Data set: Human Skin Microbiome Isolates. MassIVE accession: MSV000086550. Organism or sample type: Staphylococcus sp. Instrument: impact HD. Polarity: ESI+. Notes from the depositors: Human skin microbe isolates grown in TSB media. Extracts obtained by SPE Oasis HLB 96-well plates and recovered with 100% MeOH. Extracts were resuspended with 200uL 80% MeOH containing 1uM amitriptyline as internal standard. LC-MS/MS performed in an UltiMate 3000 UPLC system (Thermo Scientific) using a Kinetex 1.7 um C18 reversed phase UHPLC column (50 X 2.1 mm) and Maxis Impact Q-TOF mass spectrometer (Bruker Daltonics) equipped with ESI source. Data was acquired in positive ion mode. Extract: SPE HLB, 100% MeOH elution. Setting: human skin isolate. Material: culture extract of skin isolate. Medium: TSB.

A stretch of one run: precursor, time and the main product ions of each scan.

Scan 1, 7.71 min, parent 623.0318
over 40%: m/z 540.0037 623.0319
10 to 40%: m/z 331.9445 393.9631 413.9689 415.9664 455.9831 475.9903 477.9850 558.0134

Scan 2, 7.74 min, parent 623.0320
over 40%: m/z 477.9853 540.0045 623.0330
10 to 40%: m/z 331.9439 393.9645 413.9705 415.9662 455.9822 475.9896 558.0159

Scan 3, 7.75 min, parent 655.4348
over 40%: m/z 460.2896 655.4341
10 to 40%: m/z 445.2674 446.2679 461.2942
up to 10%: m/z 283.2510 360.1848 443.2791 462.3014 478.2971

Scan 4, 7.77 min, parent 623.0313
over 40%: m/z 540.0036 623.0314
10 to 40%: m/z 393.9631 413.9714 415.9657 455.9840 475.9888 477.9852 541.0064 558.0147

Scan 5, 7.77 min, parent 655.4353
over 40%: m/z 460.2909 655.4339
10 to 40%: m/z 445.2653 446.2654 461.2926
up to 10%: m/z 123.0172 283.2488 417.2379 447.2702 462.2957

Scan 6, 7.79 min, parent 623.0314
over 40%: m/z 477.9839 540.0036 623.0312
10 to 40%: m/z 331.9443 393.9626 413.9701 415.9637 455.9843 475.9885 558.0144

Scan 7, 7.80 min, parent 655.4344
over 40%: m/z 460.2885 655.4341
10 to 40%: m/z 445.2664 461.2924
up to 10%: m/z 297.2704 311.2843 417.2357 446.2754 462.2939 537.4887

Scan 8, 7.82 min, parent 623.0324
over 40%: m/z 477.9853 540.0029 623.0307
10 to 40%: m/z 331.9428 393.9607 413.9707 415.9683 455.9842 475.9893 558.0154

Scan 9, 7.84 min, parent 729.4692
over 40%: m/z 194.9831
10 to 40%: m/z 685.4388 726.4430 729.4755
up to 10%: m/z 195.9869 198.9559 299.2449 431.2112 535.4648 686.4398

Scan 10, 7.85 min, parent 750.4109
over 40%: m/z 709.3826 710.3856 711.3816
10 to 40%: m/z 712.3840
up to 10%: m/z 198.9566 693.3510 694.3611 695.3494 713.3869

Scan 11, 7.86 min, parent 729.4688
over 40%: m/z 194.9836
10 to 40%: m/z 198.9556 535.4730 685.4340 686.4448 726.4454 729.4682
up to 10%: m/z 299.2450 433.2289 557.4492

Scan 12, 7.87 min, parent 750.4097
over 40%: m/z 709.3826 710.3853 711.3822
10 to 40%: m/z 712.3850
up to 10%: m/z 198.9557 693.3510 694.3596 695.3521 713.3867 750.4089

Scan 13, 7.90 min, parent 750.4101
over 40%: m/z 709.3826 710.3865 711.3824
10 to 40%: m/z 712.3851
up to 10%: m/z 198.9548 693.3511 694.3554 695.3505 713.3867 750.4073

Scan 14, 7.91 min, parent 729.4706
over 40%: m/z 194.9834
10 to 40%: m/z 299.2465 535.4705 685.4332 726.4310 729.4686
up to 10%: m/z 195.9872 198.9563 536.4763 686.4487

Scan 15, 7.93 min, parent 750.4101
over 40%: m/z 709.3821 710.3859 711.3824
10 to 40%: m/z 712.3854
up to 10%: m/z 198.9561 693.3509 694.3547 695.3521 713.3904 750.4058

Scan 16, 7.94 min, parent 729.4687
over 40%: m/z 194.9825
10 to 40%: m/z 535.4705 685.4348 726.4435 729.4669
up to 10%: m/z 195.9866 198.9556 299.2474 536.4689 686.4454

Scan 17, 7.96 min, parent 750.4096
over 40%: m/z 709.3821 710.3862 711.3811
10 to 40%: m/z 712.3848
up to 10%: m/z 198.9539 311.2796 693.3523 695.3541 713.3890 750.4114

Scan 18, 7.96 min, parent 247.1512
over 40%: m/z 124.0596
10 to 40%: m/z 148.0623 165.0919
up to 10%: m/z 107.0316 120.0545 125.0631 154.0509 189.0894 206.1223

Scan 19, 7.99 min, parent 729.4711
over 40%: m/z 194.9831
10 to 40%: m/z 198.9555 535.4680 685.4365 726.4446 729.4669
up to 10%: m/z 195.9846 299.2444 536.4708 686.4482

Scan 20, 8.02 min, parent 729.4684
over 40%: m/z 194.9833
10 to 40%: m/z 535.4694 685.4356 686.4392 726.4397 729.4678
up to 10%: m/z 198.9555 299.2457 536.4719 557.4598

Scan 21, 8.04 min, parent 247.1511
over 40%: m/z 124.0596
10 to 40%: m/z 125.0634 148.0626 165.0919
up to 10%: m/z 83.0269 107.0308 120.0532 149.0665 154.0500 189.0909

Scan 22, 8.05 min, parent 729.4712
over 40%: m/z 194.9832
10 to 40%: m/z 535.4701 685.4383 729.4730
up to 10%: m/z 198.9543 299.2451 536.4719 686.4446 726.4435 727.4377

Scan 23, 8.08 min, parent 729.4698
over 40%: m/z 194.9839
10 to 40%: m/z 535.4680 685.4327 729.4628
up to 10%: m/z 195.9875 198.9555 299.2434 536.4768 686.4247 726.4371

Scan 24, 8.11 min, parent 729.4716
over 40%: m/z 194.9830
10 to 40%: m/z 535.4721 685.4369
up to 10%: m/z 299.2483 433.2260 536.4739 686.4427 726.4434 727.4470 729.4611

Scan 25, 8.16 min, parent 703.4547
over 40%: m/z 194.9838
10 to 40%: m/z 226.9321 509.4561 703.4553
up to 10%: m/z 90.9443 158.9394 510.4601 531.4343 535.4733 701.5638

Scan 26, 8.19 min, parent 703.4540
over 40%: m/z 194.9832
10 to 40%: m/z 509.4542 703.4550
up to 10%: m/z 196.9703 196.9874 226.9334 299.2488 531.4344 535.4713

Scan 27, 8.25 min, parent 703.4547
over 40%: m/z 194.9829
10 to 40%: m/z 158.9412 495.2613 509.4523 510.4533 535.4756 607.3907 703.4526
up to 10%: m/z 90.9435 226.9355

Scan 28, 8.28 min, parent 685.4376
over 40%: m/z 685.4372

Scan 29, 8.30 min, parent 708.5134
over 40%: m/z 495.2625 551.3278 607.3921 608.3899 663.4569 664.4559
10 to 40%: m/z 439.2039 496.2644 535.4703 552.3270

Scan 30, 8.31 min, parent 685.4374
over 40%: m/z 685.4371

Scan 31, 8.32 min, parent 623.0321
over 40%: m/z 477.9871 540.0037 623.0308
10 to 40%: m/z 393.9636 413.9693 415.9664 455.9811 475.9892 541.0096 558.0154

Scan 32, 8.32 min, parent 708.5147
over 40%: m/z 495.2630 551.3267 607.3925 608.3951 663.4550
10 to 40%: m/z 439.2003 496.2647 552.3284 553.3320 664.4587

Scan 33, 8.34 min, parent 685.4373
over 40%: m/z 685.4369

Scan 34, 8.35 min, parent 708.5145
over 40%: m/z 495.2640 551.3259 552.3288 607.3891 608.3948 663.4541
10 to 40%: m/z 439.1964 496.2672 664.4556 665.4619

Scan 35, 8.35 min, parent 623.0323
over 40%: m/z 477.9855 540.0043 623.0299
10 to 40%: m/z 331.9421 393.9621 415.9670 455.9800 475.9915 541.0042 558.0144

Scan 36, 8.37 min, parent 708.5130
over 40%: m/z 495.2619 551.3268 607.3911 663.4533 664.4560
10 to 40%: m/z 439.1986 496.2660 552.3275 608.3947
up to 10%: m/z 609.3973

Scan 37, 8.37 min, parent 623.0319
over 40%: m/z 477.9836 540.0037 623.0313
10 to 40%: m/z 393.9628 413.9725 415.9660 455.9828 475.9872 558.0129
up to 10%: m/z 289.9290

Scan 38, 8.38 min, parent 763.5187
over 40%: m/z 101.0411
10 to 40%: m/z 102.0439 194.9810
up to 10%: m/z 226.9341 495.2585 496.2584 551.3248 552.3335 663.4573 664.4471

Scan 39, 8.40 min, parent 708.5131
over 40%: m/z 495.2614 551.3267 552.3291 607.3906 608.3942 663.4549 664.4595
10 to 40%: m/z 439.1981 496.2645
up to 10%: m/z 553.3340

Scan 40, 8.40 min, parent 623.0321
over 40%: m/z 477.9837 540.0027 623.0322
10 to 40%: m/z 289.9298 393.9590 413.9700 415.9677 455.9876 475.9920 558.0147

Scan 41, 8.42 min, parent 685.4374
over 40%: m/z 685.4368

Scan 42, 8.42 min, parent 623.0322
over 40%: m/z 540.0035 623.0311
10 to 40%: m/z 331.9445 393.9629 413.9691 415.9648 455.9843 475.9915 477.9847 558.0149

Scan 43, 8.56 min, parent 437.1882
over 40%: m/z 437.1872
10 to 40%: m/z 229.1384
up to 10%: m/z 90.9432 158.9426 162.9748 435.2428

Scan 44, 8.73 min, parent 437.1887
over 40%: m/z 437.1840
10 to 40%: m/z 229.1399 435.2221
up to 10%: m/z 209.0591

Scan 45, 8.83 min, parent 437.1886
over 40%: m/z 437.1874
up to 10%: m/z 90.9441 205.0261 277.1312 303.1072 434.2444 435.2042

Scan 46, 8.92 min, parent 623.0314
over 40%: m/z 540.0036 623.0304
10 to 40%: m/z 351.9529 393.9652 413.9726 455.9810 475.9901 477.9850 541.0083 558.0170

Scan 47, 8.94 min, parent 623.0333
over 40%: m/z 540.0033 558.0152 623.0344
10 to 40%: m/z 393.9639 413.9712 415.9643 455.9829 475.9878 477.9869 541.0093

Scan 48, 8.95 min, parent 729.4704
over 40%: m/z 194.9831 685.4353
10 to 40%: m/z 686.4417 729.4719
up to 10%: m/z 90.9447 158.9410 195.9855 226.9336 299.2421 535.4676

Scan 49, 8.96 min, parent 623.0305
over 40%: m/z 540.0042 623.0332
10 to 40%: m/z 331.9429 393.9654 413.9665 415.9678 455.9775 475.9899 477.9846 558.0142

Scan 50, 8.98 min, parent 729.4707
over 40%: m/z 194.9827 685.4362
10 to 40%: m/z 226.9331 686.4398 729.4661
up to 10%: m/z 299.2485 433.2235 535.4662 536.4697 557.4493

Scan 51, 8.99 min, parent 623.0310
over 40%: m/z 540.0047 558.0162 623.0315
10 to 40%: m/z 393.9588 413.9693 415.9632 455.9807 457.9791 475.9900 477.9850

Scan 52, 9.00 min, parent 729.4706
over 40%: m/z 194.9830
10 to 40%: m/z 226.9346 535.4702 685.4358 686.4409 729.4698
up to 10%: m/z 195.9866 299.2453 536.4766 557.4543

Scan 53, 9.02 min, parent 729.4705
over 40%: m/z 194.9830
10 to 40%: m/z 299.2469 535.4726 685.4377
up to 10%: m/z 158.9416 195.9862 226.9344 433.2263 686.4398 729.4741

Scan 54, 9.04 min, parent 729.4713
over 40%: m/z 194.9830
10 to 40%: m/z 535.4684 685.4332 686.4354 729.4700
up to 10%: m/z 198.9550 226.9331 299.2455 433.2309 557.4541

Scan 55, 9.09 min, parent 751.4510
over 40%: m/z 198.9551 751.4517
10 to 40%: m/z 216.9665 226.9359
up to 10%: m/z 158.9416 216.9057 287.1817 423.1806 709.3853 749.3892

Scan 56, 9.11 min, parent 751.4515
over 40%: m/z 198.9555 751.4532
10 to 40%: m/z 226.9315
up to 10%: m/z 199.9567 216.9059 216.9678 423.1852 437.2010 497.2223 709.3769

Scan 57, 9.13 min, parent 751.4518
over 40%: m/z 198.9548 751.4501
10 to 40%: m/z 216.9668
up to 10%: m/z 194.9860 216.9051 299.1824 423.1808 437.1985 475.2408 709.3818

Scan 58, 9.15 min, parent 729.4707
over 40%: m/z 194.9832
10 to 40%: m/z 535.4673 729.4691
up to 10%: m/z 158.9417 195.9862 226.9340 299.2467 433.2250 536.4765 685.4380

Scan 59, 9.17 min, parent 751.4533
over 40%: m/z 198.9556 751.4542
up to 10%: m/z 194.9855 216.9658 226.9346 437.1969 497.2183 509.2196 577.5166 709.3833

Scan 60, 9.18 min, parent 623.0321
over 40%: m/z 540.0042 623.0319
10 to 40%: m/z 331.9427 393.9637 413.9702 415.9679 455.9811 475.9885 477.9857 558.0145

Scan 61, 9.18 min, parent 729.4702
over 40%: m/z 194.9836
10 to 40%: m/z 299.2473 535.4704 729.4673
up to 10%: m/z 195.9869 198.9559 433.2255 536.4688 557.4507 558.4734

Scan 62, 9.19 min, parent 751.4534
over 40%: m/z 198.9556 751.4521
10 to 40%: m/z 194.9834 216.9664
up to 10%: m/z 226.9340 299.1879 423.1857 487.2380 497.2164 577.5231

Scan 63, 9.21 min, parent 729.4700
over 40%: m/z 194.9831
10 to 40%: m/z 299.2444 535.4706
up to 10%: m/z 195.9893 198.9536 433.2289 536.4754 557.4504 558.4786 729.4736

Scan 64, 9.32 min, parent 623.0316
over 40%: m/z 540.0035 623.0322
10 to 40%: m/z 331.9431 393.9653 413.9719 415.9655 455.9809 475.9891 477.9847 558.0146

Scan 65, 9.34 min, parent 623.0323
over 40%: m/z 540.0034 623.0325
10 to 40%: m/z 331.9430 393.9634 413.9692 415.9659 455.9815 475.9891 477.9843 558.0159

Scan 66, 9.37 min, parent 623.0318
over 40%: m/z 540.0044 623.0323
10 to 40%: m/z 393.9633 413.9714 415.9657 455.9826 475.9890 477.9848 541.0056 558.0134

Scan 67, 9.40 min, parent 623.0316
over 40%: m/z 477.9860 540.0041 623.0318
10 to 40%: m/z 331.9442 393.9640 413.9707 415.9666 455.9818 475.9889 558.0157

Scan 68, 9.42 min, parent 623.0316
over 40%: m/z 477.9845 540.0032 623.0317
10 to 40%: m/z 331.9433 393.9626 413.9712 415.9659 455.9817 475.9901 558.0145

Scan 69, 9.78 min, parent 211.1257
over 40%: m/z 70.0300 98.0291 138.1018 154.0493 183.1279 211.1251
10 to 40%: m/z 86.0638 114.0634 122.9960 134.9983

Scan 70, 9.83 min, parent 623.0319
over 40%: m/z 540.0042 623.0322
10 to 40%: m/z 331.9431 393.9636 413.9700 415.9662 455.9817 475.9892 477.9847 558.0151

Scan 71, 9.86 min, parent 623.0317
over 40%: m/z 540.0042 623.0312
10 to 40%: m/z 331.9434 393.9626 413.9706 415.9650 455.9822 475.9906 477.9852 558.0150

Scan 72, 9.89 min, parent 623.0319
over 40%: m/z 540.0038 623.0316
10 to 40%: m/z 331.9432 393.9634 413.9698 415.9658 455.9826 475.9904 477.9848 558.0142

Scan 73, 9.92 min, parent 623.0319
over 40%: m/z 477.9862 540.0042 623.0319
10 to 40%: m/z 331.9437 393.9633 413.9708 415.9665 455.9828 475.9888 558.0153

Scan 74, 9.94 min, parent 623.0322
over 40%: m/z 540.0040 623.0312
10 to 40%: m/z 331.9438 393.9641 413.9691 415.9660 455.9817 475.9898 477.9858 558.0157
